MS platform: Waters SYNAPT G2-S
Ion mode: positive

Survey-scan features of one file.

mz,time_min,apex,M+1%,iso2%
148.076,1.00,9.6e2,-,-
171.064,1.00,5.2e2,-,-
215.139,1.01,3.7e3,-,-
526.128,1.01,3.1e3,-,-
407.116,1.01,2.4e3,-,-
270.095,1.01,2.3e3,-,-
194.081,1.01,2.2e3,-,-
423.090,1.01,2.0e3,-,-
206.103,1.01,1.2e3,-,-
250.074,1.01,1.1e3,-,-
389.167,1.01,8.8e2,-,-
348.050,1.01,7.8e2,-,-
548.110,1.01,6.5e2,-,-
187.030,1.01,3.8e2,-,-
130.086,1.03,7.2e3,8,-
223.144,1.03,6.1e3,-,-
533.261,1.03,5.4e3,-,-
126.092,1.03,5.0e3,-,-
225.124,1.03,4.6e3,-,-
289.116,1.03,4.5e3,19,-
305.089,1.03,3.7e3,-,-
249.123,1.03,3.0e3,-,-
244.154,1.03,2.9e3,-,-
210.076,1.03,2.0e3,-,-
179.118,1.03,1.5e3,-,-
201.008,1.03,1.1e3,-,-
182.998,1.03,1.0e3,-,-
176.128,1.03,8.9e2,-,-
140.034,1.03,7.6e2,-,-
267.706,1.03,7.4e2,-,-
221.128,1.03,5.6e2,-,-
156.114,1.03,4.6e2,-,-
172.097,1.05,7.2e3,-,-
146.060,1.05,5.0e3,-,-
237.086,1.05,2.0e3,-,-
361.208,1.05,1.7e3,-,-
229.030,1.05,1.4e3,-,-
121.065,1.05,1.2e3,-,-
332.077,1.05,9.8e2,-,-
298.089,1.05,9.6e2,-,-
267.652,1.05,9.2e2,-,-
164.107,1.05,9.0e2,-,-
266.151,1.05,7.8e2,-,-
150.055,1.07,7.0e3,-,-
151.061,1.07,3.0e3,-,-
187.018,1.07,2.2e3,-,-
215.103,1.07,2.1e3,-,-
340.063,1.07,1.5e3,-,-
311.125,1.07,1.5e3,-,-
170.093,1.07,1.4e3,-,-
267.096,1.07,1.2e3,-,-
260.022,1.07,1.1e3,-,-
134.028,1.07,1.1e3,-,-
287.072,1.07,1.1e3,-,-
220.919,1.07,1.0e3,-,-
314.066,1.07,8.1e2,-,-
183.024,1.07,7.0e2,-,-
248.914,1.07,5.6e2,-,-
159.074,1.08,3.3e3,-,-
616.257,1.08,2.3e3,34,-
186.077,1.08,2.2e3,-,-
195.035,1.08,7.6e2,-,-
295.127,1.08,7.3e2,-,-
203.049,1.08,5.8e2,-,-
223.029,1.08,4.4e2,-,-
472.203,1.08,4.4e2,-,-
202.108,1.08,4.2e2,-,-
173.002,1.08,3.9e2,-,-
108.045,1.11,5.5e3,-,-
110.060,1.11,4.3e3,-,-
127.039,1.11,4.0e3,-,-
132.102,1.11,3.5e3,-,-
168.065,1.11,3.3e3,-,-
169.008,1.11,2.5e3,-,-
229.064,1.11,2.2e3,-,-
282.096,1.11,2.0e3,-,-
317.160,1.11,1.9e3,-,-
146.045,1.11,1.7e3,-,-
214.120,1.11,7.3e2,-,-
303.112,1.13,7.4e3,9,-
196.097,1.13,6.6e3,-,-
302.183,1.13,2.9e3,-,-
122.025,1.13,1.6e3,-,-
325.099,1.13,6.4e2,-,-
250.093,1.13,5.4e2,-,-
101.060,1.13,5.4e2,-,-
114.067,1.15,5.9e3,-,-
195.077,1.15,4.3e3,-,-
230.114,1.15,4.0e3,-,-
343.161,1.15,2.8e3,-,-
100.076,1.15,2.5e3,-,-
261.098,1.15,2.0e3,-,-
244.129,1.15,1.4e3,-,-
249.135,1.15,1.0e3,-,-
176.955,1.15,5.5e2,-,-
207.984,1.15,5.0e2,-,-
103.009,1.16,1.2e3,-,-
158.003,1.16,1.2e3,-,-
204.951,1.16,1.2e3,-,-
143.082,1.16,1.0e3,-,-
170.987,1.16,4.0e2,-,-
148.040,1.18,5.2e3,-,-
145.050,1.18,4.7e3,-,-
359.038,1.18,4.2e3,12,-
198.124,1.18,2.2e3,-,-
187.108,1.18,1.7e3,-,-
167.032,1.18,1.7e3,-,-
301.085,1.18,1.5e3,-,-
131.004,1.18,1.4e3,-,-
345.040,1.18,1.2e3,-,-
224.130,1.18,1.2e3,-,-
257.024,1.18,1.2e3,-,-
375.114,1.18,1.2e3,-,-
176.038,1.18,1.1e3,-,-
191.121,1.18,1.1e3,-,-
164.035,1.18,1.0e3,-,-
282.145,1.18,7.8e2,-,-
106.992,1.18,7.0e2,-,-
212.129,1.18,6.0e2,-,-
194.954,1.18,5.3e2,-,-
230.103,1.18,4.7e2,-,-
304.043,1.18,4.2e2,-,-
160.097,1.20,7.0e3,-,-
182.080,1.20,6.7e3,-,-
199.108,1.20,5.7e3,-,-
157.097,1.20,5.3e3,-,-
258.134,1.20,4.6e3,-,-
215.139,1.20,4.0e3,14,-
230.139,1.20,2.9e3,-,-
382.150,1.20,2.8e3,-,-
115.087,1.20,2.4e3,-,-
102.013,1.20,2.2e3,-,-
193.100,1.20,2.0e3,-,-
302.067,1.20,1.5e3,-,-
242.114,1.20,1.4e3,-,-
221.082,1.20,1.3e3,-,-
171.113,1.20,1.2e3,-,-
124.076,1.20,1.2e3,-,-
508.736,1.20,1.0e3,32,-
261.083,1.20,1.0e3,-,-
204.123,1.20,9.9e2,-,-
145.030,1.20,9.9e2,-,-
243.075,1.20,9.1e2,-,-
432.149,1.20,8.9e2,-,-
206.118,1.20,8.4e2,-,-
255.098,1.20,7.3e2,-,-
215.053,1.20,7.3e2,-,-
328.094,1.20,7.3e2,-,-
243.146,1.20,6.4e2,-,-
121.019,1.20,5.3e2,-,-
462.196,1.20,5.0e2,-,-
321.080,1.20,4.7e2,-,-
144.035,1.20,4.1e2,-,-
399.126,1.21,5.6e3,-,-
198.075,1.21,3.9e3,-,-
313.151,1.21,2.6e3,-,-
147.046,1.21,2.6e3,-,-
137.060,1.21,2.4e3,-,-
492.255,1.21,2.0e3,-,-
158.118,1.21,1.9e3,-,-
156.114,1.21,1.6e3,-,-
253.082,1.21,1.3e3,-,-
383.152,1.21,1.2e3,-,-
198.088,1.21,1.2e3,-,-
295.164,1.21,9.8e2,-,-
212.053,1.21,8.4e2,-,-
167.118,1.21,7.8e2,-,-
119.050,1.21,7.4e2,-,-
149.014,1.21,7.3e2,-,-
302.135,1.21,6.8e2,-,-
176.072,1.21,6.5e2,-,-
347.156,1.21,6.2e2,-,-
290.123,1.21,5.6e2,-,-
252.084,1.21,5.5e2,-,-
126.022,1.21,4.6e2,-,-
217.068,1.21,4.1e2,-,-
144.024,1.21,3.8e2,-,-
152.034,1.23,2.3e3,-,-
130.008,1.23,2.0e3,-,-
294.154,1.23,1.9e3,-,-
218.103,1.23,1.8e3,-,-
152.057,1.23,1.7e3,-,-
166.959,1.23,9.7e2,-,-
170.044,1.23,9.2e2,-,-
501.232,1.23,8.7e2,-,-
222.080,1.23,8.5e2,-,-
325.991,1.23,6.8e2,-,-
483.122,1.23,6.6e2,-,-
194.966,1.23,6.3e2,-,-
250.956,1.23,3.9e2,-,-
265.085,1.25,4.0e3,-,-
343.161,1.25,3.9e3,-,-
191.082,1.25,1.4e3,-,-
169.062,1.25,9.9e2,-,-
222.961,1.25,8.5e2,-,-
235.109,1.25,8.2e2,-,-
185.128,1.25,7.8e2,-,-
288.101,1.25,7.0e2,-,-
256.130,1.25,4.0e2,-,-
122.025,1.27,7.2e3,-,-
212.103,1.27,5.6e3,-,-
215.103,1.27,5.5e3,-,-
128.071,1.27,4.7e3,-,-
230.113,1.27,4.2e3,-,-
243.044,1.27,3.9e3,-,-
173.092,1.27,3.6e3,-,-
307.060,1.27,3.5e3,-,-
301.140,1.27,3.4e3,-,-
127.087,1.27,3.3e3,-,-
237.124,1.27,3.2e3,-,-
184.108,1.27,3.0e3,-,-
233.018,1.27,2.7e3,-,-
204.086,1.27,2.5e3,-,-
315.064,1.27,1.3e3,-,-
110.061,1.27,1.3e3,-,-
341.048,1.27,1.3e3,-,-
132.045,1.27,1.2e3,-,-
186.022,1.27,1.2e3,-,-
133.050,1.27,8.8e2,-,-
219.113,1.27,7.8e2,-,-
119.016,1.27,7.1e2,-,-
529.226,1.27,6.6e2,-,-
382.116,1.27,5.2e2,-,-
192.033,1.28,5.0e3,-,-
259.136,1.28,4.9e3,-,-
260.149,1.28,2.2e3,-,-
240.036,1.28,2.1e3,-,-
116.977,1.28,1.7e3,-,-
166.098,1.28,1.5e3,-,-
262.018,1.28,1.4e3,-,-
174.022,1.28,7.5e2,-,-
233.092,1.28,4.1e2,-,-
438.197,1.30,6.4e3,-,-
149.071,1.30,4.4e3,-,-
456.207,1.30,3.1e3,-,-
168.066,1.30,2.8e3,-,-
265.155,1.30,2.4e3,-,-
414.199,1.30,1.7e3,-,-
388.209,1.30,7.7e2,-,-
198.034,1.30,6.1e2,-,-
140.071,1.32,7.2e3,-,-
379.150,1.32,6.0e3,-,-
226.069,1.32,4.8e3,12,-
162.022,1.32,3.8e3,-,-
356.134,1.32,1.8e3,-,-
356.182,1.32,1.4e3,-,-
287.124,1.32,1.1e3,-,-
195.076,1.33,6.4e3,-,-
271.039,1.33,5.5e3,-,-
134.060,1.33,5.5e3,-,-
175.019,1.33,5.4e3,-,-
203.013,1.33,5.3e3,-,-
180.066,1.33,3.9e3,-,-
289.089,1.33,2.9e3,-,-
228.086,1.33,2.7e3,-,-
241.082,1.33,1.8e3,-,-
357.177,1.33,1.6e3,-,-
315.166,1.33,1.2e3,-,-
217.064,1.33,8.8e2,-,-
114.055,1.33,8.5e2,-,-
300.144,1.33,7.0e2,-,-
399.127,1.35,7.9e3,-,-
215.049,1.35,7.7e3,-,-
319.060,1.35,5.4e3,-,-
160.076,1.35,5.3e3,-,-
485.236,1.35,5.1e3,-,-
296.161,1.35,5.0e3,-,-
226.119,1.35,4.8e3,-,-
233.114,1.35,4.3e3,-,-
265.085,1.35,4.1e3,-,-
272.123,1.35,3.4e3,-,-
119.050,1.35,3.4e3,-,-
322.106,1.35,3.2e3,-,-
187.108,1.35,2.8e3,-,-
383.151,1.35,1.6e3,-,-
449.119,1.35,1.5e3,-,-
258.096,1.35,1.4e3,-,-
252.087,1.35,1.4e3,-,-
171.077,1.35,1.2e3,-,-
206.093,1.35,1.1e3,-,-
584.267,1.38,5.5e3,-,-
167.082,1.38,5.0e3,-,-
543.242,1.38,4.9e3,-,-
185.093,1.38,4.8e3,-,-
298.114,1.38,4.3e3,-,-
255.135,1.38,3.5e3,-,-
171.113,1.38,1.8e3,-,-
129.103,1.38,1.8e3,-,-
177.055,1.38,1.6e3,-,-
195.066,1.38,1.5e3,-,-
223.108,1.38,1.4e3,-,-
293.115,1.38,1.3e3,-,-
237.086,1.38,1.3e3,-,-
225.086,1.38,8.2e2,-,-
292.084,1.38,7.5e2,-,-
265.129,1.40,6.8e3,-,-
174.092,1.40,4.5e3,-,-
238.118,1.40,4.0e3,-,-
198.113,1.40,4.0e3,-,-
213.069,1.40,3.9e3,-,-
167.070,1.40,3.8e3,-,-
251.102,1.40,3.6e3,-,-
217.191,1.40,3.4e3,-,-
310.176,1.40,3.3e3,-,-
429.137,1.40,2.5e3,-,-
286.177,1.40,2.3e3,-,-
130.086,1.40,1.9e3,-,-
270.097,1.40,1.8e3,-,-
125.071,1.40,1.6e3,-,-
191.082,1.40,1.6e3,-,-
318.155,1.40,1.4e3,-,-
141.055,1.40,1.3e3,-,-
240.135,1.40,7.9e2,-,-
319.136,1.40,7.6e2,-,-
196.097,1.41,6.9e3,-,-
136.039,1.41,6.7e3,-,-
136.062,1.41,5.8e3,-,-
243.044,1.41,5.0e3,-,-
307.060,1.41,5.0e3,-,-
198.123,1.41,4.0e3,-,-
296.112,1.41,3.0e3,-,-
271.073,1.41,2.4e3,-,-
168.102,1.41,2.2e3,-,-
400.127,1.41,1.9e3,-,-
284.161,1.41,1.8e3,-,-
383.192,1.41,1.7e3,-,-
138.055,1.41,1.4e3,-,-
186.022,1.41,1.4e3,-,-
284.111,1.41,1.4e3,-,-
341.171,1.41,1.3e3,-,-
179.082,1.41,1.3e3,-,-
412.085,1.41,7.6e2,-,-
299.124,1.41,6.0e2,-,-
118.087,1.43,7.7e3,-,-
212.091,1.43,6.8e3,-,-
150.058,1.43,6.4e3,-,-
598.283,1.43,6.1e3,35,-
553.262,1.43,5.8e3,-,-
211.108,1.43,5.6e3,-,-
179.050,1.43,5.2e3,-,-
230.102,1.43,5.0e3,-,-
194.104,1.43,4.7e3,-,-
213.087,1.43,4.6e3,-,-
272.112,1.43,3.7e3,-,-
247.108,1.43,3.6e3,-,-
257.113,1.43,2.7e3,-,-
162.022,1.43,2.6e3,-,-
301.085,1.43,2.5e3,-,-
307.095,1.43,1.8e3,-,-
476.189,1.43,1.7e3,-,-
172.097,1.45,7.8e3,-,-
171.066,1.45,7.6e3,-,-
189.123,1.45,7.6e3,-,-
290.150,1.45,5.6e3,-,-
122.060,1.45,5.0e3,-,-
188.035,1.45,3.7e3,-,-
215.139,1.45,2.9e3,-,-
307.129,1.45,2.9e3,-,-
333.117,1.45,2.3e3,-,-
269.113,1.45,1.8e3,-,-
202.086,1.45,1.6e3,-,-
299.160,1.45,1.5e3,-,-
160.042,1.47,7.8e3,-,-
285.144,1.47,7.3e3,-,-
244.118,1.47,7.2e3,-,-
328.140,1.47,6.7e3,18,-
264.123,1.47,4.7e3,-,-
296.161,1.47,4.3e3,-,-
178.086,1.47,4.0e3,-,-
180.102,1.47,3.9e3,-,-
294.098,1.47,3.6e3,-,-
204.069,1.47,3.6e3,-,-
250.107,1.47,3.4e3,-,-
149.060,1.47,2.6e3,-,-
221.128,1.47,2.5e3,-,-
214.108,1.47,2.4e3,-,-
200.092,1.47,2.3e3,-,-
279.095,1.47,2.2e3,-,-
282.143,1.47,2.0e3,-,-
132.080,1.47,1.4e3,-,-
246.113,1.47,1.3e3,-,-
308.114,1.47,8.5e2,-,-
209.092,1.48,6.5e3,-,-
190.087,1.48,5.7e3,-,-
194.118,1.48,5.5e3,-,-
244.062,1.48,4.6e3,-,-
283.111,1.48,3.7e3,-,-
249.084,1.48,3.0e3,-,-
408.186,1.48,2.7e3,-,-
139.039,1.48,2.3e3,-,-
325.137,1.48,1.2e3,-,-
283.165,1.48,8.8e2,-,-
183.065,1.50,7.0e3,-,-
225.124,1.50,6.5e3,-,-
165.055,1.50,6.5e3,-,-
112.076,1.50,6.4e3,-,-
126.055,1.50,6.1e3,-,-
375.224,1.50,4.5e3,-,-
164.071,1.50,3.8e3,-,-
256.117,1.50,3.6e3,-,-
